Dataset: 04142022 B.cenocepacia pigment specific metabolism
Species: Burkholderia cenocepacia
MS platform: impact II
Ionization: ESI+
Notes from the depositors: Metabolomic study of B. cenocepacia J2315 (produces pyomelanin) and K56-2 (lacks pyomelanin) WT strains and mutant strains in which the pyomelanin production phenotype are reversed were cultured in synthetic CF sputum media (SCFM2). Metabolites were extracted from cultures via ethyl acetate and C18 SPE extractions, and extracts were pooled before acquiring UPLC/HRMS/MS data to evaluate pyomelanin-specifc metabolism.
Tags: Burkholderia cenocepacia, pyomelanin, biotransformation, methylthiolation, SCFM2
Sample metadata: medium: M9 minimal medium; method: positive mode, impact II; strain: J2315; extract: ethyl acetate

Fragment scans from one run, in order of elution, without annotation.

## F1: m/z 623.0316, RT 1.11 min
125.991:144  289.944:173  290.927:134  331.953:229  351.960:194  393.970:342
413.975:232  415.972:180  455.989:253  475.993:295  477.990:401  540.006:711
558.018:279  623.031:999

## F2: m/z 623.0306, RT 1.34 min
125.991:144  289.942:221  331.954:308  351.960:208  353.956:145  393.971:574
413.977:338  415.973:252  455.988:339  475.994:391  477.991:533  540.007:999
558.017:319  623.031:934

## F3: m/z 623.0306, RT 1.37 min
125.991:156  269.938:158  289.945:231  331.954:342  351.961:235  393.972:483
413.976:322  415.974:242  455.988:341  475.994:438  477.989:612  540.007:999
558.018:344  623.032:967

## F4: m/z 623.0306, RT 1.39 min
289.944:101  291.937:119  331.953:226  351.959:206  393.970:371  413.977:198
415.972:127  455.986:263  457.984:118  475.993:330  477.989:426  540.006:792
558.017:263  623.033:999

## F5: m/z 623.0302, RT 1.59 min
125.991:143  289.943:187  290.927:162  331.954:347  351.959:191  393.970:544
413.976:288  415.973:274  455.986:299  475.995:320  477.989:495  540.007:789
558.016:331  623.031:999

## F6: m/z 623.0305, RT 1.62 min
269.937:103  289.943:119  291.938:109  331.954:193  351.960:163  393.970:324
413.978:211  415.972:161  455.990:228  475.995:280  477.990:367  540.006:642
558.017:269  623.032:999

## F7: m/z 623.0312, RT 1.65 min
125.991:129  289.942:202  329.959:125  331.953:230  351.958:140  393.970:390
413.977:287  415.973:226  455.988:280  475.992:289  477.990:439  540.006:817
558.017:262  623.032:999

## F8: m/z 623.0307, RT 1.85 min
125.991:226  289.943:217  291.938:160  331.953:420  351.960:261  393.970:508
413.979:384  415.972:244  455.986:364  475.993:418  477.989:576  540.006:897
558.016:350  623.031:999

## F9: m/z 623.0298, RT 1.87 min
289.942:169  290.927:106  331.953:159  351.960:137  393.969:305  395.967:98
413.976:220  415.972:150  455.987:223  475.993:221  477.988:390  540.006:678
558.017:255  623.030:999

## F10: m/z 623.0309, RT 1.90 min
125.991:161  289.942:169  329.957:132  331.953:265  351.960:172  393.970:438
413.977:316  415.972:236  455.988:310  475.994:317  477.989:469  540.007:815
558.019:282  623.031:999

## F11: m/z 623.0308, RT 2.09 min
269.936:185  289.943:195  291.939:160  331.954:331  351.960:245  393.970:512
413.977:331  415.973:259  455.988:375  475.993:439  477.990:578  540.007:881
558.017:367  623.031:999

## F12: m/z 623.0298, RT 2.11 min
125.992:138  269.938:160  289.943:185  331.954:313  351.959:190  393.971:500
413.977:272  415.971:231  455.988:294  475.993:331  477.991:425  540.006:768
558.019:273  623.032:999

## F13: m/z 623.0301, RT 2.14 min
125.992:156  269.936:151  289.943:182  331.954:307  351.960:218  393.970:535
413.977:326  415.972:308  455.988:354  475.992:365  477.990:529  540.007:929
558.018:321  623.031:999

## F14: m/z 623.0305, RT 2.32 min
125.990:147  269.936:139  289.943:194  331.954:295  351.961:214  393.971:398
413.977:283  415.973:229  455.987:260  475.993:321  477.990:494  540.006:829
558.018:288  623.032:999

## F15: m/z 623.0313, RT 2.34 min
125.991:162  289.942:222  290.926:144  331.954:312  351.961:261  393.970:539
413.977:282  415.974:246  455.988:331  475.996:353  477.990:544  540.006:926
558.017:329  623.031:999

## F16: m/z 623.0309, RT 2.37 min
125.991:154  289.944:241  290.927:150  331.954:329  351.960:246  393.971:495
413.978:298  415.972:281  455.988:348  475.994:422  477.990:618  540.005:968
558.019:339  623.031:999

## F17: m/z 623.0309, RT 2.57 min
289.942:208  291.940:167  331.954:337  351.960:224  353.956:166  393.971:528
413.976:348  415.973:273  455.988:416  475.993:409  477.989:545  540.007:999
558.017:412  623.031:978

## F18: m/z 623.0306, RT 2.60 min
269.936:174  289.943:250  291.939:151  331.953:315  351.960:218  393.970:467
413.977:317  415.973:261  455.987:286  475.993:373  477.989:567  540.006:896
558.017:320  623.031:999

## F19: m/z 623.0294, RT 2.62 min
125.991:119  289.942:144  329.956:112  331.953:265  351.960:190  393.971:394
413.976:239  415.971:200  455.987:280  475.994:355  477.989:387  540.005:790
558.018:343  623.031:999

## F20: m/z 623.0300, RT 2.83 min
269.938:119  289.943:173  331.954:213  351.959:225  393.970:367  413.977:278
415.974:152  455.987:251  475.993:289  477.990:424  540.007:702  541.008:101
558.018:251  623.032:999

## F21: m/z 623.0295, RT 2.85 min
125.991:142  289.942:141  331.955:261  351.962:182  353.955:102  393.972:400
413.977:271  415.971:206  455.987:267  475.995:322  477.989:396  540.007:787
558.016:235  623.032:999

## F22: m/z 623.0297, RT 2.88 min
269.936:130  289.942:262  290.927:148  331.953:239  351.960:223  393.971:416
413.978:319  415.973:229  455.988:356  475.994:367  477.990:479  540.006:810
558.016:305  623.032:999

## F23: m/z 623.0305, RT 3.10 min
125.991:146  269.936:173  289.944:223  331.954:322  351.959:243  393.970:608
413.977:290  415.974:247  455.987:325  475.995:377  477.989:475  540.006:842
558.018:401  623.032:999

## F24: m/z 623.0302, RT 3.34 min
289.942:177  290.928:116  329.957:126  331.954:194  351.959:167  393.971:414
413.977:262  415.974:198  455.990:215  475.993:313  477.989:425  540.006:777
558.017:301  623.032:999

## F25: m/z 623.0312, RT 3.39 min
289.942:142  290.927:120  291.939:120  331.953:241  351.960:165  393.970:377
413.976:197  415.973:196  455.989:285  475.993:319  477.989:346  540.006:652
558.017:229  623.032:999

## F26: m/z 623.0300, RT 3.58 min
289.943:130  331.953:292  333.949:120  351.960:189  353.957:116  393.972:468
413.977:242  415.973:217  455.988:281  475.995:308  477.989:388  540.005:727
558.019:292  623.032:999

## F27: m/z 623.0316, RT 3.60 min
125.992:124  269.937:110  289.944:145  331.955:205  351.960:135  393.971:321
413.976:238  415.971:202  455.987:277  475.992:261  477.991:368  540.006:722
558.016:285  623.032:999

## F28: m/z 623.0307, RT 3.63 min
125.991:103  289.943:180  331.953:240  351.960:166  353.954:106  393.970:418
413.977:254  415.972:250  455.988:221  475.993:309  477.988:462  540.006:821
558.017:296  623.031:999

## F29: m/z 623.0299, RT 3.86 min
125.992:132  289.943:190  291.939:124  331.954:204  351.959:167  393.970:444
413.977:262  415.973:259  455.988:279  475.994:319  477.991:348  540.006:701
558.017:310  623.031:999

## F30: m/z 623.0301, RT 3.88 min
269.936:140  289.943:171  331.953:278  351.958:201  353.957:108  393.970:380
413.976:217  415.971:191  455.987:277  475.993:264  477.990:424  540.006:710
558.017:252  623.032:999

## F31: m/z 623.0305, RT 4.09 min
248.981:99  289.943:186  331.954:304  351.961:138  353.953:96  393.970:371
413.975:256  415.972:218  455.988:227  475.994:294  477.990:401  540.007:748
558.017:327  623.030:999

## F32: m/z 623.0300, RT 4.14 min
125.991:131  269.937:137  289.942:168  331.954:314  351.960:166  393.972:399
413.977:303  415.975:246  455.988:345  475.995:341  477.988:426  540.007:822
558.017:311  623.031:999

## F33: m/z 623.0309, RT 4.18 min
269.936:152  289.943:172  331.953:260  333.950:129  351.960:222  393.970:320
413.977:229  415.971:242  455.988:326  475.992:286  477.988:462  540.005:732
558.016:277  623.032:999

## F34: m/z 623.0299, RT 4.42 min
269.936:118  289.944:200  291.938:119  331.953:385  351.960:178  393.971:324
413.976:242  415.973:224  455.986:333  475.994:318  477.989:393  540.005:785
558.017:290  623.032:999

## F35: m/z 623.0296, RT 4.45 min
289.944:133  331.954:204  351.960:166  393.971:384  413.977:242  415.973:222
455.987:294  457.984:98  475.994:373  477.990:492  540.007:999  541.010:111
558.018:372  623.033:366

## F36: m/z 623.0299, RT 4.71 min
289.944:175  290.927:115  331.955:223  351.961:164  353.954:112  393.970:376
413.978:290  415.972:285  455.987:300  475.994:315  477.990:440  540.007:807
558.015:298  623.032:999

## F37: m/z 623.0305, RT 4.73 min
125.991:155  289.947:140  290.926:121  331.953:272  351.960:189  393.969:427
413.976:295  415.973:132  455.988:272  475.995:282  477.990:379  540.006:761
558.016:258  623.031:999

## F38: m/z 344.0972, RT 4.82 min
139.084:999  196.093:397  344.098:869

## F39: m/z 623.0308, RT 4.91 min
125.991:136  269.937:124  289.942:179  331.952:290  351.961:157  393.970:334
413.975:264  415.973:247  455.987:253  475.992:293  477.988:442  540.005:734
558.016:311  623.032:999

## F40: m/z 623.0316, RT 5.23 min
269.936:201  289.943:202  290.928:194  331.953:288  351.960:243  393.969:500
413.976:354  415.974:254  455.986:340  475.993:413  477.991:506  540.007:944
558.018:330  623.031:999

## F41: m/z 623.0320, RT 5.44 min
125.991:108  269.936:127  289.943:158  331.954:241  351.960:191  393.970:331
413.978:231  415.973:216  455.986:257  475.994:275  477.990:382  540.007:694
558.017:283  623.031:999

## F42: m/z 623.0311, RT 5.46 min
269.938:167  289.942:270  331.953:321  351.961:245  393.970:521  413.976:324
415.972:208  455.988:310  475.993:404  477.991:448  540.006:940  541.005:156
558.016:319  623.031:999

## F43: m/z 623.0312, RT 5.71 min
125.991:167  289.944:194  290.927:157  331.953:399  351.960:238  393.970:479
413.978:296  415.972:300  455.989:321  475.993:351  477.990:485  540.006:868
558.016:336  623.032:999

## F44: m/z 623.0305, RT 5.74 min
125.992:173  289.943:171  290.927:139  331.954:279  351.958:170  393.971:497
413.976:305  415.971:272  455.986:281  475.994:406  477.989:468  540.005:744
558.019:290  623.033:999

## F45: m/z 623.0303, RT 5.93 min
125.991:109  269.937:118  289.944:188  331.955:245  351.958:184  393.971:396
413.975:265  415.971:202  455.988:269  475.995:290  477.989:365  540.007:773
558.017:236  623.032:999

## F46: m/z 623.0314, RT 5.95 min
125.991:116  269.938:127  287.945:110  331.953:262  351.960:112  393.970:358
413.978:203  415.974:174  455.988:268  475.991:246  477.989:344  540.006:702
558.017:221  623.033:999

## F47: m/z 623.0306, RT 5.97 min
289.943:142  290.927:122  331.953:259  351.960:171  393.970:373  413.976:207
415.974:219  455.987:215  475.995:260  477.989:399  540.006:771  541.008:107
558.017:250  623.032:999

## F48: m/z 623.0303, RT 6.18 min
269.938:120  289.943:159  290.927:136  331.954:225  351.960:164  393.970:416
413.978:248  415.973:138  455.988:270  475.994:296  477.990:435  540.006:717
558.018:206  623.031:999

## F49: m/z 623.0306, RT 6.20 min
269.936:117  289.943:186  290.928:123  331.953:251  351.961:204  393.971:396
413.975:213  415.972:220  455.987:211  475.994:305  477.990:460  540.006:774
558.017:292  623.031:999

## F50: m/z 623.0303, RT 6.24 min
269.936:131  289.944:140  290.928:99  331.952:202  351.959:154  393.971:376
413.975:208  415.973:183  455.986:291  475.994:318  477.991:364  540.007:826
558.017:284  623.031:999

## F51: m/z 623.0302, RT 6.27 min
269.937:139  289.945:184  331.955:322  351.958:220  353.955:142  393.969:499
413.976:255  415.972:285  455.989:278  475.992:329  477.991:552  540.004:941
558.018:322  623.032:999

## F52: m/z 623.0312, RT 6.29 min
289.942:179  290.925:145  311.948:128  331.953:374  351.960:254  393.971:476
413.977:241  415.973:196  455.987:287  475.994:275  477.990:511  540.007:797
558.017:299  623.033:999

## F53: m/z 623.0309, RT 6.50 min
125.992:109  289.946:157  290.928:84  331.954:269  351.960:143  393.970:351
413.975:169  415.973:187  455.988:196  475.994:238  477.988:331  540.007:662
558.017:227  623.031:999

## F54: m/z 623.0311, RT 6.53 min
125.991:121  269.937:121  289.943:140  331.954:235  351.959:171  393.970:304
413.976:187  415.972:151  455.987:188  475.994:271  477.989:398  540.006:724
558.015:213  623.031:999

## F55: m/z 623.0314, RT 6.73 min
269.936:107  287.946:121  289.942:131  331.955:255  351.960:250  393.970:370
413.977:258  415.970:166  455.989:276  475.994:271  477.989:351  540.006:749
558.018:232  623.032:999

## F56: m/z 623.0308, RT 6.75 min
269.936:132  289.943:207  329.957:144  331.954:282  351.961:217  393.971:352
413.976:274  415.973:228  455.989:303  475.993:295  477.990:483  540.006:821
558.019:316  623.032:999

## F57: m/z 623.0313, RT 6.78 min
269.937:154  289.943:136  290.927:113  331.953:218  351.960:133  393.970:343
413.976:220  415.972:162  455.986:237  475.991:237  477.988:363  540.006:620
558.016:251  623.030:999

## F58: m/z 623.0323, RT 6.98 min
125.991:180  289.943:194  290.928:145  331.954:273  351.958:226  393.970:472
413.978:308  415.973:238  455.988:252  475.995:258  477.987:379  540.005:853
558.017:244  623.033:999

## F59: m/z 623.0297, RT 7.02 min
269.936:136  289.941:145  329.957:131  331.954:264  351.960:174  393.971:363
413.977:250  415.974:246  455.988:310  475.995:296  477.989:490  540.007:709
558.018:234  623.032:999

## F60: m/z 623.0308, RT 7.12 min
125.992:155  269.936:138  289.943:130  331.955:300  351.961:214  393.971:410
413.977:278  415.973:201  455.989:356  475.993:299  477.989:383  540.007:818
558.017:240  623.031:999

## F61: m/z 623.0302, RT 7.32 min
125.991:139  289.942:184  290.927:143  331.953:257  351.961:164  393.970:426
413.978:222  415.973:301  455.987:319  475.994:287  477.990:463  540.005:785
558.016:303  623.030:999

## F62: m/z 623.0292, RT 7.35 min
125.992:152  269.938:168  289.943:145  331.955:292  351.960:119  393.970:422
413.977:254  415.974:170  455.986:263  475.993:313  477.989:486  540.005:782
558.018:206  623.032:999

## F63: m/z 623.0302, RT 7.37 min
269.938:99  289.944:121  331.953:221  333.949:93  351.959:116  393.971:355
413.980:200  415.971:190  455.988:205  475.993:219  477.991:359  540.005:680
558.016:197  623.032:999

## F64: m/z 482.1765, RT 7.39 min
102.037:73  132.047:42  149.074:599  150.075:106  176.052:999  177.055:141
204.049:87  261.126:123  262.129:50  279.137:86

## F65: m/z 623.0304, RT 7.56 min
289.944:140  331.955:289  351.959:177  353.957:132  393.970:280  413.978:187
415.973:258  455.987:337  457.987:134  475.994:283  477.990:365  540.007:757
558.016:306  623.034:999

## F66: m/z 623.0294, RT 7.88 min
289.945:161  290.927:141  331.954:213  351.960:183  393.970:346  413.977:272
415.974:210  455.988:238  475.996:242  477.990:367  540.006:657  558.015:246
623.032:999

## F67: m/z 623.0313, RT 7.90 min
125.992:204  289.942:241  290.927:169  331.954:267  351.960:234  393.971:599
413.976:258  415.972:266  455.986:364  475.992:420  477.988:408  540.006:800
558.020:330  623.031:999

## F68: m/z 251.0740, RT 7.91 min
119.048:33  121.028:39  130.028:337  131.031:60  146.023:34  221.071:79
222.075:35  249.065:999  251.071:32

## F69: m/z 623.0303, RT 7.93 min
125.991:196  289.942:137  331.954:294  351.960:268  393.971:448  413.978:250
415.972:280  455.987:302  475.994:316  477.989:438  540.007:815  558.018:289
623.032:999

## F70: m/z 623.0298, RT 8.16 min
289.945:141  290.926:165  331.954:238  351.960:201  393.971:436  413.976:308
415.973:162  455.987:264  475.994:295  477.991:367  540.005:763  541.011:133
558.017:264  623.031:999

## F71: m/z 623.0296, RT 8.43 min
125.992:124  287.948:116  289.943:144  331.952:309  351.960:179  393.972:430
413.978:229  415.972:286  455.990:269  475.994:325  477.989:468  540.007:883
558.015:294  623.031:999

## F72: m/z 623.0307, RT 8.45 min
125.991:160  289.944:220  290.926:131  331.955:275  351.961:168  393.970:390
413.976:243  415.975:185  455.986:242  475.994:329  477.988:387  540.007:720
558.019:237  623.031:999

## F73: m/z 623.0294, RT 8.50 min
245.936:137  269.937:167  289.941:208  331.953:234  351.958:191  393.970:429
413.979:233  415.972:186  455.988:230  475.994:260  477.990:457  540.005:791
558.018:236  623.032:999

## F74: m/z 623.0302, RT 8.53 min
269.936:112  289.944:145  331.953:301  351.958:247  353.956:130  393.971:369
413.976:319  415.971:207  455.987:252  475.993:308  477.989:391  540.007:770
558.015:304  623.031:999

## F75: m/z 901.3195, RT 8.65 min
165.030:44  331.130:153  339.038:24  377.092:51  387.192:203  388.197:41
395.102:330  396.104:45  433.154:143  451.164:999  452.168:200  453.170:37
901.320:296

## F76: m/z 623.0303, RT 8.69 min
125.992:92  289.944:167  331.954:278  351.959:132  393.971:369  413.979:171
415.970:192  455.989:248  475.996:209  477.988:362  540.005:637  558.016:311
623.032:999

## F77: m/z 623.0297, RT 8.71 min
287.947:146  289.944:124  290.926:129  331.954:192  351.959:175  393.970:460
413.976:189  415.971:169  455.989:183  475.995:245  477.989:417  540.005:673
558.017:251  623.032:999

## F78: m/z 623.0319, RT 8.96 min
269.936:111  274.931:97  289.943:160  331.953:227  351.960:144  393.971:375
413.977:278  415.971:125  455.987:277  475.995:313  477.990:368  540.006:670
558.021:293  623.033:999

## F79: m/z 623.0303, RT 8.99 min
125.991:141  269.936:99  289.944:161  331.952:218  351.961:159  393.971:415
413.977:196  415.973:154  455.985:210  475.994:307  477.990:399  540.007:773
558.015:287  623.030:999

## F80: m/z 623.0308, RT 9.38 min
287.948:115  289.946:134  291.937:127  331.952:246  393.969:334  409.160:127
413.978:254  415.974:212  455.987:247  475.993:230  477.989:439  540.005:697
558.015:291  623.031:999

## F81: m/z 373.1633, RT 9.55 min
91.054:59  119.049:999  120.052:67  208.144:59  209.129:187  218.128:111
237.112:81  275.176:96  292.202:288  302.188:200

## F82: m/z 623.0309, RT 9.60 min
105.101:103  289.944:93  331.954:190  351.961:141  393.971:367  413.977:224
415.973:194  455.988:224  457.983:109  475.994:364  477.990:386  540.007:678
558.016:212  623.031:999

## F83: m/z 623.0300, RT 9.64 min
125.992:163  269.936:158  289.942:218  331.955:350  351.962:173  393.970:571
413.978:329  415.974:239  455.988:296  475.995:364  477.989:511  540.007:851
558.016:310  623.032:999

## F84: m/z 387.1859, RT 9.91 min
83.049:76  101.060:52  105.069:102  119.049:475  120.053:50  175.015:999
176.020:54  193.027:47  227.047:53  231.078:79  267.123:68  275.069:57
331.130:622  332.134:102

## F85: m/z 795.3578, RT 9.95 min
387.192:14  388.196:16  389.198:11  409.174:999  410.178:188  410.287:10
411.180:30  427.185:17  795.358:147

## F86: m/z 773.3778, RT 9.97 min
83.049:22  101.060:17  119.048:10  175.015:110  231.078:71  275.068:72
331.130:999  332.134:150  333.138:15  387.193:914  388.196:171  389.200:23
773.380:45

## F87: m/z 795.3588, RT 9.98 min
331.131:11  387.192:13  409.174:999  410.178:172  411.179:21  427.185:11
795.360:131

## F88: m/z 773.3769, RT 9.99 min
83.048:33  175.015:152  231.078:81  275.068:88  331.130:999  332.134:148
387.192:935  388.196:185  773.377:54

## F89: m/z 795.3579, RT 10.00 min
409.175:999  410.179:185  411.182:31  795.359:153

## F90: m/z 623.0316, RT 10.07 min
125.991:155  269.935:128  289.942:237  331.952:217  351.961:185  393.970:484
413.977:234  415.971:168  455.987:227  475.992:352  477.988:453  540.007:737
558.017:337  623.031:999

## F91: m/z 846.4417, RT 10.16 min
119.085:999  120.089:80  129.054:55  135.080:324  136.084:37  147.064:50
281.139:84  415.211:440  416.214:111  432.238:232  433.242:40  437.193:233
